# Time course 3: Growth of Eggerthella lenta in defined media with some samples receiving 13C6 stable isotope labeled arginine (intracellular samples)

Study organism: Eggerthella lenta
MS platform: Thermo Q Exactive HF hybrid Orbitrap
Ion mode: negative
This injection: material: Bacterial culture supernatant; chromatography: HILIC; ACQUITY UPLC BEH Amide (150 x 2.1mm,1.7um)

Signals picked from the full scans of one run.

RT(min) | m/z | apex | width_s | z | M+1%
7.00 | 170.833 | 3.9e4 | 15 | - | -
7.00 | 331.933 | 3.3e4 | 96 | - | -
7.00 | 198.851 | 2.3e4 | 15 | - | -
7.00 | 211.885 | 2.3e4 | 21 | - | -
7.00 | 148.939 | 1.7e4 | 49 | - | -
7.00 | 228.905 | 1.7e4 | 26 | - | -
7.00 | 197.890 | 1.6e4 | 17 | - | -
7.00 | 211.915 | 1.4e4 | 17 | - | -
7.00 | 284.802 | 1.2e4 | 6 | - | -
7.00 | 302.899 | 1.2e4 | 5 | - | -
7.00 | 234.872 | 1.0e4 | 5 | - | -
7.02 | 115.916 | 7.2e4 | 16 | - | -
7.02 | 249.881 | 1.1e4 | 9 | - | -
7.02 | 105.019 | 1.1e4 | 9 | - | -
7.03 | 168.981 | 2.0e4 | 20 | - | -
7.03 | 101.953 | 1.3e4 | 10 | - | -
7.03 | 283.913 | 9.5e3 | 9 | - | -
7.04 | 226.909 | 3.2e4 | 27 | - | -
7.04 | 236.953 | 2.8e4 | 29 | - | -
7.04 | 257.857 | 2.1e4 | 31 | - | -
7.04 | 116.997 | 1.9e4 | 5 | - | -
7.04 | 117.021 | 1.8e4 | 11 | - | -
7.04 | 368.858 | 1.7e4 | 6 | - | -
7.04 | 128.010 | 1.6e4 | 9 | - | -
7.04 | 128.038 | 1.1e4 | 11 | - | -
7.05 | 168.836 | 2.4e4 | 12 | - | -
7.05 | 61.979 | 2.1e4 | 20 | - | -
7.05 | 175.909 | 1.5e4 | 29 | - | -
7.05 | 116.037 | 1.2e4 | 15 | - | -
7.05 | 201.958 | 1.1e4 | 4 | - | -
7.06 | 194.924 | 5.8e4 | 48 | - | -
7.06 | 172.978 | 2.0e4 | 7 | - | -
7.06 | 188.942 | 1.8e4 | 25 | - | -
7.06 | 196.895 | 1.5e4 | 40 | - | -
7.06 | 173.884 | 1.3e4 | 52 | - | -
7.06 | 144.045 | 1.1e4 | 12 | - | -
7.06 | 101.937 | 1.1e4 | 5 | - | -
7.06 | 164.035 | 1.0e4 | 7 | - | -
7.07 | 145.931 | 2.7e4 | 56 | - | -
7.07 | 85.947 | 2.1e4 | 42 | - | -
7.07 | 387.833 | 1.6e4 | 35 | - | -
7.07 | 116.058 | 1.4e4 | 36 | - | -
7.07 | 197.910 | 1.1e4 | 9 | - | -
7.07 | 116.936 | 1.0e4 | 6 | - | -
7.09 | 311.834 | 5.2e4 | 37 | - | -
7.09 | 90.934 | 5.0e4 | 41 | - | -
7.09 | 206.906 | 2.6e4 | 26 | - | -
7.10 | 209.919 | 2.7e4 | 34 | - | -
7.10 | 221.875 | 1.8e4 | 30 | - | -
7.10 | 275.888 | 1.5e4 | 15 | - | -
7.10 | 220.849 | 1.3e4 | 7 | - | -
7.10 | 192.933 | 1.2e4 | 7 | - | -
7.10 | 89.926 | 1.0e4 | 13 | - | -
7.10 | 143.054 | 1.0e4 | 10 | - | -
7.11 | 131.054 | 2.9e4 | 65 | - | -
7.11 | 147.927 | 2.6e4 | 43 | - | -
7.11 | 126.031 | 1.5e4 | 54 | - | -
7.11 | 484.790 | 1.3e4 | 11 | - | -
7.11 | 112.040 | 1.1e4 | 15 | - | -
7.11 | 127.015 | 9.7e3 | 10 | - | -
7.11 | 240.903 | 9.7e3 | 4 | - | -
7.12 | 161.046 | 2.0e4 | 21 | - | -
7.12 | 434.808 | 1.8e4 | 33 | - | -
7.12 | 373.808 | 1.7e4 | 13 | - | -
7.12 | 114.020 | 1.6e4 | 31 | - | -
7.12 | 328.831 | 1.5e4 | 5 | - | -
7.12 | 158.046 | 1.4e4 | 6 | - | -
7.12 | 278.829 | 1.3e4 | 6 | - | -
7.12 | 207.051 | 1.2e4 | 6 | - | -
7.12 | 262.912 | 1.2e4 | 5 | - | -
7.12 | 113.904 | 1.1e4 | 44 | - | -
7.12 | 159.919 | 1.0e4 | 6 | - | -
7.12 | 147.941 | 9.1e3 | 11 | - | -
7.13 | 100.937 | 5.6e4 | 11 | - | -
7.13 | 158.939 | 2.2e4 | 13 | - | -
7.13 | 338.796 | 2.0e4 | 15 | - | -
7.13 | 190.923 | 1.4e4 | 17 | - | -
7.13 | 84.009 | 1.4e4 | 16 | - | -
7.13 | 246.847 | 1.3e4 | 11 | - | -
7.13 | 143.932 | 1.0e4 | 5 | - | -
7.14 | 339.828 | 1.2e4 | 22 | - | -
7.16 | 118.900 | 1.1e4 | 5 | - | -
7.16 | 222.842 | 7.1e3 | 4 | - | -
7.17 | 336.859 | 2.5e4 | 14 | - | -
7.17 | 176.895 | 1.1e4 | 13 | - | -
7.17 | 465.812 | 7.8e3 | 6 | - | -
7.18 | 202.929 | 6.5e4 | 45 | - | -
7.18 | 372.808 | 4.5e4 | 43 | - | -
7.18 | 289.886 | 4.2e4 | 38 | - | -
7.18 | 191.932 | 1.8e4 | 21 | - | -
7.18 | 196.910 | 1.3e4 | 30 | - | -
7.18 | 123.009 | 1.2e4 | 6 | - | -
7.18 | 187.889 | 1.2e4 | 11 | - | -
7.18 | 231.865 | 8.8e3 | 6 | - | -
7.19 | 144.917 | 6.3e4 | 13 | - | -
7.19 | 100.930 | 5.9e4 | 3 | - | -
7.19 | 84.939 | 2.6e4 | 37 | - | -
7.19 | 128.062 | 1.8e4 | 43 | - | -
7.19 | 201.958 | 1.1e4 | 10 | - | -
7.19 | 184.890 | 1.1e4 | 8 | - | -
7.19 | 137.898 | 1.0e4 | 11 | - | -
7.20 | 189.921 | 1.0e4 | 13 | - | -
7.20 | 411.760 | 9.2e3 | 7 | - | -
7.20 | 352.882 | 9.0e3 | 4 | - | -
7.22 | 307.897 | 1.8e4 | 43 | - | -
7.23 | 261.851 | 2.2e4 | 48 | - | -
7.23 | 116.273 | 1.8e4 | 15 | - | -
7.24 | 115.570 | 1.8e4 | 15 | - | -
7.24 | 236.930 | 1.8e4 | 15 | - | -
7.24 | 101.220 | 1.3e4 | 13 | - | -
7.24 | 145.416 | 1.3e4 | 8 | - | -
7.24 | 100.649 | 1.3e4 | 15 | - | -
7.24 | 175.887 | 1.1e4 | 8 | - | -
7.24 | 239.871 | 9.2e3 | 5 | - | -
7.25 | 144.917 | 5.9e4 | 16 | - | -
7.25 | 309.857 | 1.8e4 | 7 | - | -
7.25 | 286.841 | 1.7e4 | 13 | - | -
7.25 | 221.914 | 1.3e4 | 41 | - | -
7.25 | 127.942 | 8.5e3 | 3 | - | -
7.26 | 352.854 | 1.3e4 | 20 | - | -
7.26 | 211.915 | 1.1e4 | 8 | - | -
7.26 | 246.847 | 1.1e4 | 10 | - | -
7.26 | 336.796 | 9.9e3 | 5 | - | -
7.26 | 194.956 | 9.3e3 | 13 | - | -
7.26 | 408.824 | 9.0e3 | 8 | - | -
7.27 | 134.923 | 1.6e4 | 22 | - | -
7.27 | 389.811 | 1.5e4 | 26 | - | -
7.27 | 273.884 | 1.3e4 | 7 | - | -
7.27 | 233.936 | 1.2e4 | 4 | - | -
7.27 | 334.798 | 1.2e4 | 13 | - | -
7.28 | 145.956 | 1.5e4 | 47 | - | -
7.28 | 314.835 | 1.4e4 | 36 | - | -
7.28 | 164.035 | 1.3e4 | 9 | - | -
7.28 | 137.024 | 1.2e4 | 20 | - | -
7.28 | 339.797 | 1.2e4 | 8 | - | -
7.28 | 228.854 | 1.1e4 | 8 | - | -
7.28 | 328.811 | 1.1e4 | 11 | - | -
7.30 | 100.930 | 5.4e4 | 6 | - | -
7.30 | 356.831 | 1.7e4 | 8 | - | -
7.30 | 112.963 | 1.5e4 | 18 | - | -
7.30 | 133.924 | 1.4e4 | 10 | - | -
7.30 | 159.919 | 1.1e4 | 7 | - | -
7.30 | 183.082 | 1.0e4 | 4 | - | -
7.30 | 179.901 | 8.9e3 | 11 | - | -
7.31 | 212.911 | 4.1e4 | 34 | - | -
7.31 | 385.834 | 2.0e4 | 37 | - | -
7.31 | 257.847 | 1.2e4 | 20 | - | -
7.31 | 113.949 | 1.1e4 | 34 | - | -
7.32 | 114.020 | 1.9e4 | 34 | - | -
7.32 | 128.010 | 1.8e4 | 5 | - | -
7.32 | 506.773 | 1.8e4 | 24 | - | -
7.32 | 145.892 | 1.2e4 | 5 | - | -
7.32 | 222.841 | 8.8e3 | 18 | - | -
7.33 | 256.847 | 4.5e4 | 31 | - | -
7.33 | 90.988 | 4.1e4 | 15 | - | -
7.33 | 337.888 | 1.8e4 | 6 | - | -
7.33 | 142.933 | 1.3e4 | 8 | - | -
7.34 | 99.923 | 1.3e4 | 12 | - | -
7.34 | 394.756 | 1.3e4 | 8 | - | -
7.34 | 406.847 | 1.2e4 | 15 | - | -
7.36 | 91.020 | 3.8e4 | 12 | - | -
7.37 | 123.902 | 1.6e4 | 21 | - | -
7.37 | 385.868 | 1.5e4 | 21 | - | -
7.37 | 303.914 | 9.8e3 | 6 | - | -
7.38 | 333.896 | 1.7e4 | 50 | - | -
7.39 | 100.930 | 6.4e4 | 9 | - | -
7.39 | 201.958 | 1.0e4 | 18 | - | -
7.40 | 310.842 | 2.6e4 | 24 | - | -
7.40 | 112.040 | 1.2e4 | 4 | - | -
7.40 | 196.922 | 1.0e4 | 13 | - | -
7.40 | 98.958 | 7.3e3 | 6 | - | -
7.41 | 102.938 | 7.1e4 | 52 | - | -
7.41 | 133.067 | 5.1e4 | 45 | - | -
7.41 | 159.086 | 3.6e4 | 41 | - | -
7.41 | 142.982 | 3.3e4 | 21 | - | -
7.41 | 101.915 | 1.8e4 | 33 | - | -
7.41 | 105.019 | 1.4e4 | 12 | - | -
7.41 | 168.836 | 1.4e4 | 13 | - | -
7.41 | 200.093 | 9.9e3 | 6 | - | -
7.42 | 129.019 | 5.5e4 | 53 | - | -
7.42 | 176.039 | 3.4e4 | 70 | - | -
7.42 | 262.912 | 1.7e4 | 27 | - | -
7.42 | 183.082 | 1.2e4 | 5 | - | -
7.42 | 219.950 | 8.5e3 | 5 | - | -
7.44 | 144.930 | 5.7e4 | 13 | - | -
7.44 | 242.873 | 1.2e4 | 24 | - | -
7.45 | 95.976 | 2.1e4 | 24 | - | -
7.46 | 201.906 | 5.1e4 | 25 | - | -
7.46 | 403.879 | 4.2e4 | 28 | - | -
7.46 | 340.796 | 1.8e4 | 40 | - | -
7.46 | 115.570 | 1.7e4 | 9 | - | -
7.46 | 116.273 | 1.6e4 | 16 | - | -
7.46 | 101.220 | 1.5e4 | 9 | - | -
7.46 | 335.912 | 1.3e4 | 7 | - | -
7.46 | 100.649 | 1.2e4 | 5 | - | -
7.46 | 144.434 | 1.1e4 | 6 | - | -
7.46 | 200.853 | 1.1e4 | 5 | - | -
7.46 | 84.009 | 7.9e3 | 6 | - | -
7.47 | 115.917 | 7.4e4 | 6 | - | -
7.47 | 229.901 | 5.0e4 | 26 | - | -
